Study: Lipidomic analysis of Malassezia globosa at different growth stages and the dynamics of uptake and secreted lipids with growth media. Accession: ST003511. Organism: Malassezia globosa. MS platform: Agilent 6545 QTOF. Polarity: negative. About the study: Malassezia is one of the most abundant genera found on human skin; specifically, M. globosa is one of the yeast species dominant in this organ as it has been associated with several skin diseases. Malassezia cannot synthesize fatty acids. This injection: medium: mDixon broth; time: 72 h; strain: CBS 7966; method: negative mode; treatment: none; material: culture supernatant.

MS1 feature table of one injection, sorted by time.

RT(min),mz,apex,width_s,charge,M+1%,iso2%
2.50,114.936,9.9e2,4,-,-,-
2.52,221.024,1.4e3,6,-,-,-
2.56,247.026,9.9e2,2,-,-,-
2.57,157.016,1.8e3,4,-,-,-
2.57,161.004,1.2e3,1,-,-,-
2.57,219.029,1.2e3,7,-,-,-
2.57,838.584,1.1e3,3,-,-,-
2.57,157.871,1.1e3,4,-,-,-
2.57,175.022,1.1e3,6,-,-,-
2.57,895.606,1.0e3,3,-,-,-
2.58,419.281,1.0e3,2,-,-,-
2.58,223.798,1.8e3,17,-,-,-
2.58,896.610,9.9e2,3,-,-,-
2.60,146.965,1.4e3,2,-,-,-
2.61,255.234,1.0e3,2,-,-,-
2.62,177.017,1.4e3,3,-,-,-
2.62,180.924,1.1e3,6,-,-,-
2.63,179.014,1.2e3,8,-,-,-
2.64,121.041,1.3e3,2,-,-,-
2.65,248.025,1.3e3,3,-,-,-
2.66,243.197,1.4e3,3,-,-,-
2.69,109.041,1.5e3,5,-,-,-
2.71,360.256,1.6e3,3,-,-,-
2.71,298.240,9.3e2,4,-,-,-
2.73,119.025,1.5e3,4,-,-,-
2.73,293.213,1.2e3,3,-,-,-
2.73,105.017,1.1e3,3,-,-,-
2.75,310.240,1.7e3,4,-,-,-
2.75,165.906,1.0e3,6,-,-,-
2.79,1055.867,1.2e3,21,-,-,-
2.85,249.024,1.0e3,3,-,-,-
2.86,116.025,1.6e3,2,-,-,-
2.86,299.243,1.0e3,2,-,-,-
2.87,455.259,1.3e3,3,-,-,-
2.87,839.570,1.2e3,3,1,43,-
2.87,463.289,2.0e3,2,1,27,-
2.88,384.255,1.3e3,3,-,-,-
2.89,969.009,9.6e2,4,-,-,-
2.96,157.871,1.0e3,14,-,-,-
2.98,109.041,1.7e3,2,-,-,-
2.98,146.908,1.1e3,2,-,-,-
2.99,179.014,1.1e3,1,-,-,-
2.99,247.024,1.1e3,3,-,-,-
3.00,133.009,2.5e3,8,-,-,-
3.00,255.234,9.3e2,6,-,-,-
3.00,138.860,1.2e3,1,-,-,-
3.05,130.996,1.3e3,2,-,-,-
3.06,369.277,1.2e3,4,-,-,-
3.06,246.027,1.2e3,3,-,-,-
3.07,854.580,1.5e3,5,1,81,25
3.08,175.022,1.5e3,4,-,-,-
3.08,342.266,1.5e3,4,1,29,-
3.11,221.026,9.4e2,6,-,-,-
3.13,1053.869,1.1e3,11,-,-,-
3.16,221.023,1.1e3,4,-,-,-
3.16,146.965,1.1e3,9,-,-,-
3.17,247.024,1.2e3,2,-,-,-
3.17,179.013,9.3e2,3,-,-,-
3.18,257.213,1.4e3,3,-,-,-
3.27,219.029,1.3e3,6,-,-,-
3.27,177.016,1.2e3,11,-,-,-
3.27,297.244,1.1e3,6,-,-,-
3.27,269.213,1.0e3,5,-,-,-
3.28,264.035,1.0e3,2,-,-,-
3.28,221.024,1.1e3,9,-,-,-
3.29,955.971,1.9e3,11,-,-,-
3.29,387.274,1.2e3,3,-,-,-
3.31,386.271,2.3e3,4,-,-,-
3.31,325.258,1.0e3,3,-,-,-
3.33,225.795,1.3e3,4,-,-,-
3.33,182.989,1.0e3,3,-,-,-
3.33,175.004,9.3e2,3,-,-,-
3.34,176.020,1.4e3,5,-,-,-
3.37,295.229,1.4e3,4,-,-,-
3.40,105.017,1.3e3,3,-,-,-
3.40,218.032,1.2e3,4,-,-,-
3.42,375.293,9.9e2,4,-,-,-
3.43,421.298,1.5e3,4,1,36,-
3.44,171.831,1.8e3,5,-,-,-
3.44,107.025,1.5e3,4,-,-,-
3.49,284.269,1.7e3,4,-,-,-
3.50,129.021,1.0e3,4,-,-,-
3.51,255.234,1.1e3,6,-,-,-
3.53,223.020,9.9e2,3,-,-,-
3.54,368.282,1.1e3,3,-,-,-
3.55,336.255,2.4e3,4,1,23,-
3.56,105.017,1.2e3,6,-,-,-
3.59,220.026,1.1e3,2,-,-,-
3.59,119.025,1.3e3,4,-,-,-
3.60,350.271,9.7e2,3,-,-,-
3.62,174.024,1.1e3,6,-,-,-
3.64,138.859,9.7e2,3,-,-,-
3.65,174.828,1.6e3,6,-,-,-
3.65,247.024,1.1e3,15,-,-,-
3.66,362.271,2.2e3,4,-,-,-
3.66,246.026,9.9e2,5,-,-,-
3.67,109.041,1.5e3,2,-,-,-
3.68,173.829,9.6e2,10,-,-,-
3.69,264.966,1.1e3,4,-,-,-
3.70,155.874,1.2e3,9,-,-,-
3.72,105.018,1.2e3,3,-,-,-
3.73,380.243,1.8e3,3,-,-,-
3.74,625.519,2.0e3,4,1,47,-
3.74,356.263,1.8e3,3,-,-,-
3.74,475.095,1.7e3,3,-,-,-
3.74,400.270,1.2e3,4,1,36,-
3.74,473.097,2.0e3,4,-,-,-
3.74,426.267,1.7e3,3,1,42,-
3.74,397.233,1.2e3,5,-,-,-
3.74,139.008,1.0e3,4,-,-,-
3.74,426.249,9.5e2,4,-,-,-
3.75,375.251,2.0e3,2,-,-,-
3.75,348.232,1.2e3,3,-,-,-
3.75,399.274,9.7e2,5,-,-,-
3.75,338.252,1.6e3,3,-,-,-
3.75,106.041,1.1e3,2,-,-,-
3.75,647.500,1.0e3,3,-,-,-
3.76,451.308,2.1e3,4,1,32,-
3.77,219.029,1.4e3,4,-,-,-
3.77,565.302,1.2e3,3,-,-,-
3.77,312.290,1.5e3,2,-,-,-
3.79,232.013,1.0e3,4,-,-,-
3.82,119.025,1.2e3,2,-,-,-
3.83,174.828,1.3e3,8,-,-,-
3.85,104.997,1.1e3,2,-,-,-
3.86,295.229,2.0e3,5,-,-,-
3.88,177.016,1.6e3,2,-,-,-
3.88,146.965,1.3e3,8,-,-,-
3.88,248.024,1.1e3,6,-,-,-
3.91,246.024,9.4e2,5,-,-,-
3.92,247.023,1.3e3,4,-,-,-
3.92,191.016,9.3e2,3,-,-,-
3.93,218.031,1.3e3,2,-,-,-
3.97,203.034,9.9e2,2,-,-,-
3.97,167.836,1.9e3,3,-,-,-
3.98,146.012,9.3e2,4,-,-,-
3.98,160.008,9.3e2,6,-,-,-
4.00,879.612,1.2e3,4,-,-,-
4.02,249.020,1.3e3,7,-,-,-
4.02,121.041,1.0e3,4,-,-,-
4.03,175.021,1.7e3,3,-,-,-
4.04,174.828,1.5e3,5,-,-,-
4.05,221.025,1.4e3,3,-,-,-
4.06,175.004,1.5e3,8,-,-,-
4.07,473.285,2.2e3,3,1,27,-
4.07,187.003,1.3e3,4,-,-,-
4.09,386.242,1.1e3,4,-,-,-
4.09,385.241,2.1e3,5,-,-,-
4.09,387.239,1.2e3,5,1,22,-
4.10,384.244,1.5e3,4,-,-,-
4.10,343.232,1.1e3,4,-,-,-
4.10,428.251,1.1e3,4,-,-,-
4.10,429.248,9.8e2,5,-,-,-
4.12,129.021,1.3e3,2,-,-,-
4.12,225.223,1.2e3,4,-,-,-
4.13,297.225,1.5e3,4,-,-,-
4.14,161.004,1.1e3,7,-,-,-
4.16,255.234,1.1e3,2,-,-,-
4.16,233.009,1.0e3,5,-,-,-
4.17,218.031,1.1e3,4,-,-,-
4.18,176.019,1.1e3,5,-,-,-
4.19,225.795,1.0e3,4,-,-,-
4.19,175.021,1.4e3,4,-,-,-
4.20,315.255,1.6e3,5,1,36,-
4.20,157.015,2.1e3,9,-,-,-
4.20,113.003,9.5e2,9,-,-,-
4.24,401.267,1.0e3,5,-,-,-
4.24,499.113,1.6e3,4,1,27,87
4.24,382.278,1.3e3,3,-,-,-
4.24,114.936,1.3e3,2,-,-,-
4.24,677.551,1.1e3,3,1,54,-
4.25,426.286,1.5e3,4,-,-,-
4.25,423.250,1.1e3,4,1,35,-
4.25,374.248,9.8e2,5,-,-,-
4.26,406.258,1.4e3,5,-,-,-
4.28,109.041,1.6e3,5,-,-,-
4.30,220.027,1.0e3,11,-,-,-
4.32,248.024,1.5e3,4,-,-,-
4.32,359.281,9.8e2,5,-,-,-
4.33,247.024,1.1e3,7,-,-,-
4.35,157.871,1.0e3,4,-,-,-
4.38,447.335,1.2e3,3,-,-,-
4.38,232.012,1.0e3,3,-,-,-
4.39,403.308,1.5e3,5,-,-,-
4.41,182.989,1.3e3,4,-,-,-
4.43,327.274,1.4e3,3,-,-,-
4.43,107.025,1.3e3,4,-,-,-
4.46,247.024,1.3e3,7,-,-,-
4.46,284.268,1.2e3,3,-,-,-
4.48,339.275,9.8e2,5,-,-,-
4.58,225.795,1.2e3,4,-,-,-
4.59,255.233,1.1e3,6,-,-,-
4.59,149.004,1.2e3,2,-,-,-
4.63,219.029,1.5e3,5,-,-,-
4.63,147.009,1.0e3,4,-,-,-
4.63,161.004,1.0e3,5,-,-,-
4.64,116.025,1.2e3,3,-,-,-
4.68,119.025,1.2e3,2,-,-,-
4.72,190.020,1.1e3,2,-,-,-
4.73,264.966,9.8e2,4,-,-,-
4.74,146.965,1.1e3,8,-,-,-
4.74,220.027,1.1e3,5,-,-,-
4.74,138.860,9.5e2,4,-,-,-
4.76,839.588,2.4e3,4,1,40,-
4.76,132.013,1.4e3,3,-,-,-
4.79,157.872,1.1e3,6,-,-,-
4.79,179.015,9.3e2,6,-,-,-
4.82,311.170,2.4e3,3,-,-,-
4.82,127.897,9.4e2,5,-,-,-
4.83,116.025,1.3e3,2,-,-,-
4.84,130.000,1.2e3,7,-,-,-
4.85,176.020,1.1e3,5,-,-,-
4.86,247.022,1.0e3,5,-,-,-
4.87,247.026,1.1e3,8,-,-,-
4.90,121.041,9.9e2,4,-,-,-
4.91,146.013,9.8e2,3,-,-,-
4.91,232.013,1.1e3,17,-,-,-
4.94,221.800,1.1e3,5,-,-,-
4.94,155.874,1.4e3,7,-,-,-
4.95,838.585,1.0e3,4,1,78,-
4.96,106.041,9.8e2,5,-,-,-
4.96,182.988,1.4e3,4,-,-,-
4.97,352.288,2.1e3,5,1,25,-
5.00,109.041,1.4e3,8,-,-,-
5.00,220.028,1.4e3,2,-,-,-
5.01,414.302,1.2e3,4,-,-,-
5.02,186.007,1.1e3,10,-,-,-
5.05,105.017,1.2e3,6,-,-,-
5.08,174.828,1.9e3,9,-,-,-
5.09,298.248,9.7e2,6,-,-,-
5.09,232.012,1.4e3,5,-,-,-
5.16,132.013,1.6e3,2,-,-,-
5.16,104.021,1.2e3,3,-,-,-
5.21,113.002,1.1e3,7,-,-,-
5.21,247.024,1.1e3,5,-,-,-
5.22,149.004,1.1e3,2,-,-,-
5.23,114.936,1.0e3,4,-,-,-
5.23,191.017,9.3e2,2,-,-,-
5.26,146.966,1.5e3,2,-,-,-
5.26,103.002,1.0e3,2,-,-,-
5.31,116.025,1.3e3,9,-,-,-
5.31,133.010,2.3e3,11,-,-,-
5.33,146.965,9.4e2,4,-,-,-
5.35,221.024,9.4e2,4,-,-,-
5.41,247.027,1.0e3,3,-,-,-
5.43,129.021,1.3e3,4,-,-,-
5.43,220.028,1.3e3,1,-,-,-
5.45,284.268,1.7e3,2,-,-,-
5.45,113.003,1.0e3,7,-,-,-
5.45,281.249,9.5e2,11,-,-,-
5.48,234.027,9.6e2,3,-,-,-
5.48,247.023,1.2e3,5,-,-,-
5.51,247.027,1.0e3,5,-,-,-
5.58,130.997,2.3e3,8,-,-,-
5.58,105.017,1.3e3,10,-,-,-
5.60,116.026,1.3e3,3,-,-,-
5.60,178.019,1.1e3,2,-,-,-
5.61,218.032,1.2e3,2,-,-,-
5.63,174.025,1.4e3,16,-,-,-
5.69,284.268,1.5e3,3,-,-,-
5.72,221.024,1.4e3,2,-,-,-
5.72,155.874,1.1e3,5,-,-,-
5.74,130.000,1.4e3,2,-,-,-
5.74,116.934,1.0e3,1,-,-,-
5.77,177.016,1.1e3,2,-,-,-
5.82,121.041,1.1e3,3,-,-,-
5.83,161.004,1.1e3,6,-,-,-
5.84,246.027,1.5e3,16,-,-,-
5.86,218.031,1.5e3,6,-,-,-
5.88,255.234,1.1e3,8,-,-,-
5.89,180.924,1.0e3,7,-,-,-
5.90,428.302,1.2e3,4,-,-,-
5.92,384.293,1.1e3,3,-,-,-
5.92,408.274,1.2e3,3,-,-,-
5.97,218.032,1.4e3,3,-,-,-
5.98,176.020,1.4e3,3,-,-,-
5.98,177.016,1.1e3,8,-,-,-
6.05,206.015,1.1e3,5,-,-,-
6.08,104.021,1.0e3,2,-,-,-
6.09,191.016,1.2e3,3,-,-,-
6.11,220.027,1.2e3,11,-,-,-
6.12,116.025,1.6e3,1,-,-,-
6.13,149.004,1.5e3,2,-,-,-
6.13,132.013,1.7e3,6,-,-,-
6.14,174.828,1.6e3,9,-,-,-
6.14,174.025,1.3e3,9,-,-,-
6.16,173.010,9.3e2,5,-,-,-
6.16,177.017,9.9e2,10,-,-,-
6.17,104.998,9.6e2,3,-,-,-
6.18,246.027,1.5e3,15,-,-,-
6.18,219.029,1.4e3,4,-,-,-
6.19,263.036,1.1e3,6,-,-,-
6.19,232.013,1.5e3,11,-,-,-
6.19,146.012,9.9e2,13,-,-,-
6.21,218.928,1.0e3,5,-,-,-
6.22,253.218,1.3e3,4,-,-,-
6.25,371.263,2.0e3,4,-,-,-
6.25,325.257,1.8e3,4,-,-,-
6.25,415.270,1.8e3,5,1,41,-
6.25,412.275,2.3e3,4,-,-,-
6.25,385.259,1.8e3,4,1,37,-
6.25,429.266,1.5e3,4,1,38,-
6.25,457.280,1.5e3,3,1,41,46
6.25,217.035,9.6e2,5,-,-,-
6.26,414.273,2.1e3,3,-,-,-
6.26,607.515,1.8e3,3,1,39,-
6.26,456.282,1.5e3,3,-,-,-
6.27,175.004,2.2e3,11,-,-,-
6.27,174.007,1.9e3,15,-,-,-
6.27,201.023,1.9e3,10,-,-,-
6.27,428.269,1.0e3,4,-,-,-
6.29,339.329,9.4e2,3,-,-,-
6.30,245.029,1.1e3,6,-,-,-
6.32,175.021,1.9e3,2,-,-,-
6.32,235.023,1.1e3,5,-,-,-
6.33,186.007,1.3e3,7,-,-,-
6.35,248.025,2.1e3,15,-,-,-
6.35,247.025,1.3e3,4,-,-,-
6.35,297.245,1.2e3,2,-,-,-
6.35,822.590,1.0e3,4,1,56,-
6.37,109.041,1.1e3,4,-,-,-
6.37,231.013,9.8e2,5,-,-,-
6.39,190.019,1.2e3,3,-,-,-
6.39,119.025,1.2e3,4,-,-,-
6.40,428.320,1.1e3,3,1,37,-
6.41,165.041,1.1e3,5,-,-,-
6.42,293.179,2.0e3,5,1,31,-
6.42,417.324,1.1e3,5,-,-,-
6.42,265.149,1.1e3,5,-,-,-
6.43,239.060,2.4e3,3,-,-,-
6.43,421.229,1.4e3,3,-,-,-
6.43,395.264,1.0e3,3,-,-,-
6.43,223.027,1.2e3,3,-,-,-
6.43,139.007,1.2e3,4,-,-,-
6.43,409.280,1.1e3,4,-,-,-
6.44,223.029,1.5e3,4,-,-,-
6.45,253.218,1.1e3,7,-,-,-
6.45,119.025,1.3e3,5,-,-,-
6.46,116.025,1.5e3,2,-,-,-
6.50,231.012,9.9e2,4,-,-,-
6.50,177.017,1.2e3,2,-,-,-
6.52,354.303,1.9e3,3,-,-,-
6.54,300.263,1.5e3,3,-,-,-
6.55,247.026,1.2e3,8,-,-,-
6.55,192.015,9.3e2,3,-,-,-
6.57,112.007,1.2e3,5,-,-,-
6.58,230.014,1.1e3,3,-,-,-
6.58,148.008,9.5e2,5,-,-,-
6.59,128.999,1.0e3,4,-,-,-
6.61,368.319,1.4e3,3,-,-,-
6.63,955.971,1.8e3,31,-,-,-
6.63,129.021,1.4e3,5,-,-,-
6.66,168.836,1.9e3,6,-,-,-
6.66,439.250,1.5e3,2,1,28,-
6.67,483.259,1.2e3,2,-,-,-
6.67,482.262,1.0e3,4,-,-,-
6.67,467.247,1.3e3,4,-,-,-
6.68,248.024,1.9e3,11,-,-,-
6.69,143.902,1.0e3,6,-,-,-
6.69,119.025,1.1e3,9,-,-,-
6.70,249.022,2.3e3,18,-,-,-
6.70,176.005,9.4e2,6,-,-,-
6.71,330.254,1.1e3,3,-,-,-
6.71,247.061,9.4e2,6,-,-,-
6.74,129.021,2.1e3,7,-,-,-
6.74,160.009,1.1e3,3,-,-,-
6.75,201.023,1.9e3,18,-,-,-
6.75,207.010,9.8e2,3,-,-,-
6.76,125.900,1.2e3,9,-,-,-
6.76,105.017,2.0e3,2,-,-,-
6.76,284.269,1.3e3,4,-,-,-
6.78,104.021,1.2e3,2,-,-,-
6.79,246.026,1.4e3,12,-,-,-
6.79,149.004,1.2e3,8,-,-,-
6.81,247.025,1.6e3,11,-,-,-
6.81,262.038,9.3e2,2,-,-,-
6.82,232.013,2.1e3,10,-,-,-
6.84,177.002,1.2e3,3,-,-,-
6.85,159.021,9.7e2,9,-,-,-
6.85,394.334,1.5e3,3,1,37,-
6.86,247.027,1.5e3,7,-,-,-
6.87,156.014,1.0e3,9,-,-,-
6.89,781.564,1.9e3,3,1,52,17
6.89,234.026,1.1e3,5,-,-,-
6.91,235.023,9.8e2,7,-,-,-
6.94,230.014,1.3e3,2,-,-,-
6.96,516.323,1.0e3,9,-,-,-
6.96,147.009,2.0e3,9,-,-,-
6.96,245.030,1.4e3,4,-,-,-
6.96,146.012,1.4e3,2,-,-,-
6.97,561.380,1.0e3,3,1,50,-
6.98,248.025,2.1e3,9,-,-,-
7.00,515.322,1.8e3,6,-,-,-
7.02,247.024,1.6e3,9,-,-,-
7.03,190.020,1.5e3,4,-,-,-
7.04,191.016,1.5e3,7,-,-,-
7.05,305.249,1.7e3,4,-,-,-
7.06,220.027,1.1e3,8,-,-,-
7.06,129.021,1.6e3,18,-,-,-
7.08,175.021,1.6e3,4,-,-,-
